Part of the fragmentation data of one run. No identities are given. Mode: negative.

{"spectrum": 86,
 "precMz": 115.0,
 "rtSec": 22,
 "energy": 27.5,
 "m_z": [71.1,96.9,115.1],
 "int": [1,2,100]}

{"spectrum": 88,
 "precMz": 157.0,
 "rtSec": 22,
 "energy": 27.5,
 "m_z": [95.1,101.0,111.9,113.0,125.1,138.0,138.9,157.1],
 "int": [1,2,1,7,1,1,8,100]}

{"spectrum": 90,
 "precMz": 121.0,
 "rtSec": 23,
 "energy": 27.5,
 "m_z": [77.0,93.1,120.9],
 "int": [2,1,100]}

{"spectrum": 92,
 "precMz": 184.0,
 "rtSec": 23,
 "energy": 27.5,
 "m_z": [68.8,85.0,89.0,95.2,97.0,100.9,109.1,111.9,113.1,121.2,122.8,125.0,139.0,139.9,146.9,150.9,165.1,166.1,184.2],
 "int": [11,5,26,5,32,17,7,12,8,22,16,9,96,13,13,13,100,31,11]}

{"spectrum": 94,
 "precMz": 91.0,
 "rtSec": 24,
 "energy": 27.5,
 "m_z": [59.0,70.9,89.0,91.0],
 "int": [3,5,2,100]}

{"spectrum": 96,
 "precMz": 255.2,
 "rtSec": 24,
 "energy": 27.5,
 "m_z": [192.0,193.2,194.9,197.1,211.0,233.6,237.0,238.1,255.0],
 "int": [7,7,4,5,6,5,100,11,38]}

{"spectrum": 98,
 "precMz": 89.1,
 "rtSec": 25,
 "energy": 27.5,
 "m_z": [88.8],
 "int": [100]}

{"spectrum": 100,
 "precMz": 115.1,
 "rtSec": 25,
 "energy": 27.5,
 "m_z": [70.9,96.9,115.0],
 "int": [2,2,100]}

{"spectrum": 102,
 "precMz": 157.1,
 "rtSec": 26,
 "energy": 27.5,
 "m_z": [101.0,113.0,129.0,138.9,157.1],
 "int": [1,7,1,3,100]}

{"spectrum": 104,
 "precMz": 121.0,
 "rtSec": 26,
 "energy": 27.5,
 "m_z": [76.9,120.9],
 "int": [4,100]}

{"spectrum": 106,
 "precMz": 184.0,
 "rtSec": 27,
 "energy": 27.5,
 "m_z": [57.1,69.0,88.7,101.1,109.2,110.9,120.9,123.0,139.0,140.1,141.1,164.9,166.0],
 "int": [14,5,27,24,13,4,11,10,100,10,23,39,15]}

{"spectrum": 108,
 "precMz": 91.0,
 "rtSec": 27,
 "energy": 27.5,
 "m_z": [59.0,70.9,89.1,91.0],
 "int": [3,4,2,100]}

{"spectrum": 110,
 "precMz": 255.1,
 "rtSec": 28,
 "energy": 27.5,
 "m_z": [183.1,192.0,193.9,210.9,236.9,240.0,245.7,255.3],
 "int": [5,5,6,28,100,7,7,19]}

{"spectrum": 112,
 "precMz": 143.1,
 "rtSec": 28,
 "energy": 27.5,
 "m_z": [98.0,99.0,101.9,114.0,124.2,125.1,143.0],
 "int": [1,6,1,2,1,6,100]}

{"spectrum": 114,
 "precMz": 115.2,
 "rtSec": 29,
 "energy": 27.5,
 "m_z": [70.9,97.1,115.0],
 "int": [1,2,100]}

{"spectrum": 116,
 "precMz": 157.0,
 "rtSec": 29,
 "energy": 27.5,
 "m_z": [95.0,99.1,111.1,113.0,125.1,137.9,139.0,157.0],
 "int": [1,1,1,8,1,1,6,100]}

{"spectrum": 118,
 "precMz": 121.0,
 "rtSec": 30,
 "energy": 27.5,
 "m_z": [77.0,120.9],
 "int": [3,100]}

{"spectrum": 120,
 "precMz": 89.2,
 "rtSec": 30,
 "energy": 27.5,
 "m_z": [88.1,89.0],
 "int": [9,100]}

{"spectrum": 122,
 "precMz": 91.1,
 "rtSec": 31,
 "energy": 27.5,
 "m_z": [58.9,71.0,88.9,91.0],
 "int": [3,5,1,100]}

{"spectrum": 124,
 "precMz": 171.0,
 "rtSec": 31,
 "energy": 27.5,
 "m_z": [99.0,124.1,125.2,126.1,127.1,143.2,152.0,153.0,171.1],
 "int": [9,4,7,12,88,6,12,30,100]}

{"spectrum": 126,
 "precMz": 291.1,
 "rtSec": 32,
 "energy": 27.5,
 "m_z": [145.0,272.0,273.0],
 "int": [100,4,10]}

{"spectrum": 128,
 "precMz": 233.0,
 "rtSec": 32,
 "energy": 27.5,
 "m_z": [144.9,171.0,215.0],
 "int": [100,18,6]}

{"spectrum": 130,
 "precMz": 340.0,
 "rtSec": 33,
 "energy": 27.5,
 "m_z": [171.0,215.1,241.0,322.0],
 "int": [5,9,6,100]}

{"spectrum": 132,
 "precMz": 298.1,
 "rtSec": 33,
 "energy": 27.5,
 "m_z": [157.0,236.0,280.0],
 "int": [25,19,100]}

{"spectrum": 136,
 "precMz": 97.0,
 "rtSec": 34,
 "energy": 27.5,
 "m_z": [79.1,97.0],
 "int": [1,100]}

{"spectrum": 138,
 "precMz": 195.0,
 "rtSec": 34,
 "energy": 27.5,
 "m_z": [96.9,177.0],
 "int": [10,100]}

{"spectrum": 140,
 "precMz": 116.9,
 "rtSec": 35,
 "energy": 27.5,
 "m_z": [73.0,99.0,117.1],
 "int": [3,1,100]}

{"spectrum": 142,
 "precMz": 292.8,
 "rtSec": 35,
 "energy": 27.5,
 "m_z": [194.9],
 "int": [100]}

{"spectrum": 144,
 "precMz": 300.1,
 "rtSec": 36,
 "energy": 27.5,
 "m_z": [96.9,184.1,199.0,201.0,264.1,282.0],
 "int": [40,7,100,5,10,88]}

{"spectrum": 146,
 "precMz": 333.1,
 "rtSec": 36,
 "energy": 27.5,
 "m_z": [152.9,241.0],
 "int": [100,62]}

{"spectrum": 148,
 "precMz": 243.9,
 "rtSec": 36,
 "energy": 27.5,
 "m_z": [96.9,145.9,181.3,181.9,198.7,199.6],
 "int": [100,54,20,69,8,61]}

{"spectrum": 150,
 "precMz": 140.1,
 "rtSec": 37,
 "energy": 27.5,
 "m_z": [78.9,140.0],
 "int": [100,41]}

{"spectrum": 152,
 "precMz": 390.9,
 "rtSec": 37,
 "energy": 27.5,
 "m_z": [195.1],
 "int": [100]}

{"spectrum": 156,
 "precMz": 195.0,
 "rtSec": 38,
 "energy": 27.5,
 "m_z": [99.0,128.9,159.0,177.0],
 "int": [5,100,15,33]}

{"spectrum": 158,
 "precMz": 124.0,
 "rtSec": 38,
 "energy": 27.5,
 "m_z": [123.9],
 "int": [100]}

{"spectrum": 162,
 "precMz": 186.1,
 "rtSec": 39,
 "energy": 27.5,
 "m_z": [88.0,90.0,91.0,92.0,93.0,111.0,115.9,116.9,118.0,122.1,123.0,124.0,125.1,135.1,141.0,146.1,147.1,148.0,149.0,166.1,167.0,168.0],
 "int": [7,6,15,17,11,8,12,8,10,10,12,31,6,7,13,24,37,35,14,42,100,48]}

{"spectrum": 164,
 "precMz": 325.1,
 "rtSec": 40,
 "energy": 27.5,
 "m_z": [127.0,145.0,179.0],
 "int": [4,100,27]}

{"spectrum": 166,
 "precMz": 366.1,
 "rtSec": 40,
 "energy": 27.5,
 "m_z": [161.0,178.9,185.1,186.1,246.0,276.2,306.1],
 "int": [5,100,16,24,4,8,5]}

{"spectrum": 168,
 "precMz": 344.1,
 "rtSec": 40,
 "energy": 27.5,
 "m_z": [163.9],
 "int": [100]}

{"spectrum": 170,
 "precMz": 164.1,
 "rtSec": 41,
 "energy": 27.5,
 "m_z": [63.0,99.9,144.9,163.9],
 "int": [69,100,5,14]}

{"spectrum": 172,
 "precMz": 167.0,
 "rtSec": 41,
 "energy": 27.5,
 "m_z": [124.0,166.9],
 "int": [41,100]}

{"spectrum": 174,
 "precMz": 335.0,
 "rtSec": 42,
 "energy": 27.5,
 "m_z": [167.1],
 "int": [100]}

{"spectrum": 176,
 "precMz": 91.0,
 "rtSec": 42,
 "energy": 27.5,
 "m_z": [59.0,71.0,89.0,91.1],
 "int": [2,3,3,100]}

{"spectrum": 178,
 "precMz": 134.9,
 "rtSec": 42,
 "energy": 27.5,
 "m_z": [91.0,135.0],
 "int": [100,5]}

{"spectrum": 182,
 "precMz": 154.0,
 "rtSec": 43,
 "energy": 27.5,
 "m_z": [93.0,107.9,109.1,110.1,136.0,137.1,153.9],
 "int": [1,1,3,2,25,25,100]}

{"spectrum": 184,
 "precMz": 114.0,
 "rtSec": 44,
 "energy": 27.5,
 "m_z": [114.0],
 "int": [100]}

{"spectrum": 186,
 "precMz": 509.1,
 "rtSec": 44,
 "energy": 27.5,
 "m_z": [166.9],
 "int": [100]}

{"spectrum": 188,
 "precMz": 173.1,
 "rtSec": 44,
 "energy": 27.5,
 "m_z": [131.0,156.0],
 "int": [100,11]}

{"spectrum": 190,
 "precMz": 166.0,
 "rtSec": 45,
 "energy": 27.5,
 "m_z": [102.0,106.9,121.0,124.0,149.0,166.0],
 "int": [2,8,1,30,2,100]}

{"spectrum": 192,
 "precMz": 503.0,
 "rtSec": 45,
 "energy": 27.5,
 "m_z": [161.1,179.0,221.2,262.3,262.9,280.8,323.1,341.0,425.1,443.0,467.0,484.9],
 "int": [6,22,22,4,15,33,9,28,100,6,4,72]}

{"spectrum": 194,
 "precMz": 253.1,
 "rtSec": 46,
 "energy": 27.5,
 "m_z": [87.0,89.0,91.0,101.0,113.0,119.0,131.0,142.9,148.9,151.0,160.9,178.9],
 "int": [6,29,13,43,27,35,12,39,7,13,50,100]}

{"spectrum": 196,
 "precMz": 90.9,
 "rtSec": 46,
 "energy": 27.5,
 "m_z": [59.0,71.1,88.9,91.1],
 "int": [2,3,2,100]}

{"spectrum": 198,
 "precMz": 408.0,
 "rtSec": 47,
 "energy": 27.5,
 "m_z": [154.1],
 "int": [100]}

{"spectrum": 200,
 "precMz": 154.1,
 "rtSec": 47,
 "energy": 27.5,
 "m_z": [93.0,109.0,110.0,118.0,136.0,137.0,138.1,154.0],
 "int": [3,4,4,2,33,34,2,100]}

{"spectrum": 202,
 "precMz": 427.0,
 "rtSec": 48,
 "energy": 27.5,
 "m_z": [131.1,173.0],
 "int": [4,100]}

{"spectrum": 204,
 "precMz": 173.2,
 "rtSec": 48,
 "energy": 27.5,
 "m_z": [131.0,155.0,173.1],
 "int": [100,5,20]}

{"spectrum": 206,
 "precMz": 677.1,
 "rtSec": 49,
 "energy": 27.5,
 "m_z": [323.1,341.0,383.1,424.9,503.1],
 "int": [5,46,4,13,100]}

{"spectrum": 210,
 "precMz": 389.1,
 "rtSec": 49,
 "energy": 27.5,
 "m_z": [164.9,285.0,328.0,372.0],
 "int": [51,36,17,100]}

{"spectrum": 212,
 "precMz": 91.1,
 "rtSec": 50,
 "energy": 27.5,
 "m_z": [59.0,71.0,89.0,90.9],
 "int": [6,10,4,100]}

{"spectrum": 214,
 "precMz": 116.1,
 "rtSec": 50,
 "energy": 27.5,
 "m_z": [71.1,88.1,97.0,116.2],
 "int": [1,1,1,100]}

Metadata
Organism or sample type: Rattus norvegicus
MS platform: Thermo Q Exactive Orbitrap
Study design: Study of cerebral metabolite pools in rat brain after acute cocaine injection and after withdrawal following repeated cocaine, compared with controls.
Method: negative mode, reversed phase C18-PFP
Material: brain tissue
Run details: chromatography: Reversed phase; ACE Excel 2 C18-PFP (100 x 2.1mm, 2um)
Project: Cocaine administration and withdrawal
